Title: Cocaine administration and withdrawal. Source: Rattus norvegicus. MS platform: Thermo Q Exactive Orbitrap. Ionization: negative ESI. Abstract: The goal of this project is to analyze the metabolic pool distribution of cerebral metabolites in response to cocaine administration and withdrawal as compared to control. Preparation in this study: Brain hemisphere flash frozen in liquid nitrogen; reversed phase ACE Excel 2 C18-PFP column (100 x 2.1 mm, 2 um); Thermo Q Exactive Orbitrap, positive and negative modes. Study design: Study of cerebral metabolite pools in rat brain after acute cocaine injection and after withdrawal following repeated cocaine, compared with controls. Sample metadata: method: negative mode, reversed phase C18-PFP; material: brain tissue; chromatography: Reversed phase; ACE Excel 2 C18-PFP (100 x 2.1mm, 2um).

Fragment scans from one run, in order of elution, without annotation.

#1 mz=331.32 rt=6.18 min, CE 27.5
[313.35, 100],[314.30, 16],[331.28, 3]

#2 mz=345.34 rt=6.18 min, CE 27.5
[313.22, 100],[314.33, 24],[331.23, 5]

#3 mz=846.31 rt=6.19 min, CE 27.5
[269.26, 2],[305.33, 2],[405.39, 3],[539.47, 2],
[567.37, 9],[577.39, 2],[685.67, 4],[697.65, 4],
[699.63, 2],[713.53, 17],[714.69, 6],[725.80, 5],
[770.19, 3],[776.18, 2],[783.71, 2],[784.68, 4],
[794.52, 100],[795.58, 33],[796.59, 2]

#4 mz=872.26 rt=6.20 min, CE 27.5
[285.19, 2],[723.46, 30],[724.45, 14],[749.46, 37],
[750.44, 28],[751.53, 4],[793.46, 7],[794.50, 3],
[808.41, 100],[809.48, 44]

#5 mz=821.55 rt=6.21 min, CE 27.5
[659.57, 100],[660.58, 18],[701.56, 4],[731.54, 6]

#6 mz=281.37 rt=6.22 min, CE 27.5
[83.10, 7],[137.30, 2],[193.13, 2],[237.14, 10],
[238.29, 3],[244.34, 4],[245.10, 3],[253.04, 2],
[262.09, 28],[263.25, 100],[264.41, 21],[265.12, 8],
[281.29, 62]

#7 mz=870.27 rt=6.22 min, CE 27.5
[508.33, 2],[723.45, 33],[749.44, 42],[750.42, 13],
[793.39, 7],[808.40, 100]

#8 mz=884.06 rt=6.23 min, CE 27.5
[279.38, 10],[283.44, 5],[304.99, 5],[331.37, 10],
[415.37, 17],[418.61, 6],[457.56, 5],[488.42, 4],
[543.29, 5],[555.26, 7],[577.20, 14],[578.58, 9],
[579.35, 5],[581.19, 9],[586.66, 5],[595.26, 8],
[601.34, 4],[603.36, 6],[704.78, 4],[735.20, 12],
[761.35, 24],[809.43, 6],[820.45, 100],[821.53, 17],
[822.49, 8],[823.36, 12],[824.10, 6],[864.17, 6]

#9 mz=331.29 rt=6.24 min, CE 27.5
[313.32, 100],[314.27, 24],[331.34, 4]

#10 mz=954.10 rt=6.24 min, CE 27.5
[352.45, 30],[688.14, 49],[743.51, 100],[761.92, 23],
[763.70, 39],[781.90, 34],[794.44, 26],[795.83, 27],
[805.02, 25],[807.64, 62],[825.48, 29],[826.72, 23],
[833.47, 24],[844.79, 43],[863.91, 28],[876.99, 27],
[886.57, 25],[889.08, 35],[890.56, 67],[905.39, 26],
[908.22, 38],[909.06, 24],[923.93, 65],[925.32, 35],
[926.85, 31],[934.51, 64],[937.68, 46],[943.36, 67]

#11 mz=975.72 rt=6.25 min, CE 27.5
[564.69, 20],[567.17, 16],[590.32, 15],[608.73, 9],
[609.74, 12],[666.62, 22],[692.41, 14],[788.01, 10],
[839.43, 12],[841.73, 15],[856.43, 10],[872.92, 21],
[874.43, 10],[887.49, 20],[889.15, 25],[906.25, 11],
[912.46, 15],[913.61, 21],[915.39, 14],[931.64, 35],
[932.33, 21],[933.30, 19],[937.43, 8],[938.46, 16],
[942.11, 13],[943.30, 100],[953.65, 46],[957.62, 19]

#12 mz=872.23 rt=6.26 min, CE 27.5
[723.44, 32],[724.42, 12],[749.44, 40],[750.45, 26],
[751.49, 6],[793.36, 6],[794.49, 3],[808.38, 100],
[809.50, 43]

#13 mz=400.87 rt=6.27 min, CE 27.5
[294.93, 97],[295.90, 5],[400.93, 100]

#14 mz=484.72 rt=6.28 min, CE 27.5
[440.93, 100]

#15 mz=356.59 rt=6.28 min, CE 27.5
[185.65, 2],[194.01, 4],[205.07, 4],[207.02, 2],
[295.01, 100],[307.08, 3],[309.56, 4],[310.93, 30],
[312.24, 67],[313.07, 21],[324.14, 3],[334.55, 4],
[336.92, 8],[337.79, 3],[339.39, 4]

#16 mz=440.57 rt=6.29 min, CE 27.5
[334.91, 7],[378.67, 15],[396.05, 4],[400.88, 100],
[401.95, 6],[417.44, 3],[419.08, 5],[427.17, 2]

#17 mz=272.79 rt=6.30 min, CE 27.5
[228.86, 100]

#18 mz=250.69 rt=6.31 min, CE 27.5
[155.09, 2],[178.98, 3],[180.19, 3],[188.81, 21],
[205.26, 4],[206.58, 100],[207.30, 4],[215.25, 2],
[219.62, 2],[220.30, 6],[221.20, 4],[222.05, 3],
[223.05, 3],[233.26, 3],[235.17, 3],[236.22, 3]

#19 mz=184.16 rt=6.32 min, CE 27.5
[56.96, 7],[68.82, 9],[71.11, 3],[84.82, 4],
[88.96, 33],[96.97, 10],[109.06, 2],[123.04, 8],
[136.92, 2],[138.31, 4],[139.05, 100],[139.82, 3],
[141.07, 55],[150.61, 7],[151.76, 3],[152.97, 7],
[154.57, 3],[157.19, 6],[165.10, 21],[165.96, 5],
[166.86, 6],[169.09, 6],[183.96, 3]

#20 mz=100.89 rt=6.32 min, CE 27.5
[56.98, 23],[73.01, 1],[100.97, 100]

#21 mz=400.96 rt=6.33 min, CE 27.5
[192.06, 2],[294.91, 73],[296.01, 3],[356.33, 2],
[357.01, 5],[377.92, 11],[382.80, 9],[386.97, 2],
[390.88, 6],[392.00, 6],[400.84, 100]

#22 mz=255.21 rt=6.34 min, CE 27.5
[211.12, 9],[222.90, 2],[236.87, 100],[237.79, 4],
[240.21, 2],[255.19, 36]

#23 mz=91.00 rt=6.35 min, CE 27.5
[59.04, 6],[70.94, 10],[89.01, 3],[90.99, 100]

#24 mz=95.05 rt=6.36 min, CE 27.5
[51.08, 1],[94.79, 100]

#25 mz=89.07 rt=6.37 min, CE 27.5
[88.89, 100]

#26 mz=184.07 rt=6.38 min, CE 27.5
[57.02, 4],[83.14, 3],[86.99, 5],[88.86, 34],
[91.05, 4],[91.98, 6],[96.97, 37],[101.03, 11],
[110.07, 5],[112.85, 2],[115.27, 4],[122.86, 6],
[133.24, 5],[138.94, 100],[139.98, 24],[141.10, 20],
[142.70, 3],[150.69, 5],[152.97, 5],[155.04, 13],
[157.07, 9],[165.01, 55],[166.11, 15],[167.18, 14],
[168.84, 3],[170.98, 2],[174.15, 6]

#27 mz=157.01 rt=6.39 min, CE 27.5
[98.94, 1],[110.86, 2],[112.31, 2],[113.01, 7],
[126.94, 2],[138.89, 8],[157.00, 100]

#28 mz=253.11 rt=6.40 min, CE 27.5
[115.24, 2],[143.13, 5],[163.14, 2],[183.81, 2],
[206.99, 4],[208.89, 3],[212.85, 2],[224.92, 3],
[232.87, 4],[233.98, 13],[234.97, 100],[235.98, 11],
[237.29, 2],[242.89, 2],[244.00, 3],[253.17, 40]

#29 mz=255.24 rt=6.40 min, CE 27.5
[236.81, 100],[237.99, 4],[245.98, 2],[255.00, 16]

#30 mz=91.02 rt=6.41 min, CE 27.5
[58.98, 6],[70.97, 5],[89.01, 4],[90.87, 100]

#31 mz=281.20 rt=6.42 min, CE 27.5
[93.22, 7],[110.96, 9],[175.23, 12],[180.81, 7],
[182.23, 3],[210.51, 17],[223.19, 6],[224.11, 11],
[230.11, 4],[236.92, 94],[239.35, 4],[248.78, 2],
[250.13, 3],[253.07, 6],[254.70, 5],[255.89, 4],
[259.00, 25],[260.04, 8],[261.89, 21],[262.89, 86],
[263.93, 11],[265.14, 2],[266.60, 3],[268.70, 4],
[271.48, 100],[272.48, 21]

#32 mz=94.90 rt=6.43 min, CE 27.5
[93.95, 3],[94.91, 100]

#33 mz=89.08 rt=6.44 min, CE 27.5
[88.11, 10],[88.91, 100]

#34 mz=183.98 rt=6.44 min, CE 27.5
[57.05, 9],[88.90, 67],[97.00, 10],[100.68, 11],
[109.11, 19],[113.01, 9],[120.73, 7],[122.91, 13],
[124.03, 3],[124.81, 16],[136.74, 3],[139.00, 100],
[139.87, 24],[141.30, 8],[142.04, 4],[142.97, 6],
[151.30, 5],[153.06, 14],[153.92, 8],[155.01, 14],
[161.97, 6],[164.22, 4],[164.90, 54],[166.06, 31],
[174.21, 4]

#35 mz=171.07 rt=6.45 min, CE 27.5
[59.14, 1],[74.82, 1],[78.96, 5],[108.90, 2],
[125.01, 4],[127.06, 26],[128.17, 2],[141.56, 5],
[142.86, 1],[151.97, 3],[153.08, 29],[154.01, 4],
[155.04, 1],[171.12, 100]

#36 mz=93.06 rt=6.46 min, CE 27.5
[92.12, 4],[92.93, 100]

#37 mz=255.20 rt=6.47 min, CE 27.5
[236.88, 100],[237.86, 6],[245.95, 3],[246.87, 4],
[255.14, 18]

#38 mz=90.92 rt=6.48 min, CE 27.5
[58.95, 3],[71.00, 7],[89.04, 2],[90.91, 100]

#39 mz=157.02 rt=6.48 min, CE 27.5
[111.02, 3],[113.07, 8],[113.88, 1],[115.02, 1],
[116.91, 1],[124.98, 1],[130.15, 1],[137.78, 3],
[139.05, 6],[155.10, 1],[156.96, 100]

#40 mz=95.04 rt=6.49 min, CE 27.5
[77.06, 1],[94.83, 100]

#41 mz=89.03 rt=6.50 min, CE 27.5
[74.91, 1],[88.99, 100]

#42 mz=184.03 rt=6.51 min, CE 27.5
[56.81, 3],[69.07, 6],[70.94, 3],[84.82, 3],
[89.01, 49],[97.20, 4],[100.89, 11],[108.92, 13],
[109.97, 5],[112.04, 4],[121.07, 6],[122.85, 5],
[125.29, 3],[125.99, 10],[127.10, 4],[136.93, 7],
[139.07, 73],[140.08, 16],[140.95, 19],[142.06, 3],
[155.14, 17],[156.11, 5],[157.13, 5],[165.03, 100],
[166.06, 10],[167.17, 18],[168.01, 3],[168.84, 8]

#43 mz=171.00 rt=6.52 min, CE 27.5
[73.07, 1],[79.03, 1],[108.99, 2],[112.46, 3],
[114.93, 1],[125.05, 7],[126.44, 4],[127.05, 39],
[134.85, 5],[140.94, 1],[142.13, 2],[151.99, 6],
[153.06, 19],[161.98, 4],[162.58, 3],[171.16, 100]

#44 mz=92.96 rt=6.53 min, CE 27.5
[92.93, 100]

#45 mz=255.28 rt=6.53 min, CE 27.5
[210.49, 3],[235.99, 8],[236.85, 100],[237.94, 5],
[245.98, 9],[246.93, 7],[254.98, 24]

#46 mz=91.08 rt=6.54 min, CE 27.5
[58.99, 7],[70.91, 13],[88.95, 4],[91.01, 100]

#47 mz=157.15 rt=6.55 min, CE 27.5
[70.86, 1],[101.00, 1],[111.98, 1],[113.09, 4],
[113.90, 1],[115.05, 1],[127.85, 1],[129.80, 2],
[138.59, 3],[139.22, 3],[140.04, 1],[156.99, 100]

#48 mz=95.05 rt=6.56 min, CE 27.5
[93.92, 6],[95.01, 100]

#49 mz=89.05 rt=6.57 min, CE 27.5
[88.87, 100]

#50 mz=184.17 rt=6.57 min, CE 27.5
[56.96, 9],[88.95, 75],[91.89, 19],[93.04, 3],
[96.93, 7],[98.19, 3],[100.83, 16],[109.10, 7],
[113.06, 25],[121.08, 3],[124.89, 28],[127.23, 12],
[128.74, 7],[135.15, 5],[139.05, 100],[139.80, 18],
[141.10, 67],[148.14, 7],[153.05, 12],[154.05, 9],
[155.17, 4],[157.22, 7],[163.10, 3],[164.08, 3],
[165.00, 77],[165.80, 4],[166.99, 23],[175.90, 11]

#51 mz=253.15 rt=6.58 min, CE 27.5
[97.14, 3],[209.16, 13],[217.10, 2],[230.14, 13],
[230.85, 4],[233.85, 17],[234.86, 100],[236.08, 8],
[243.65, 2],[244.51, 5],[252.84, 11]
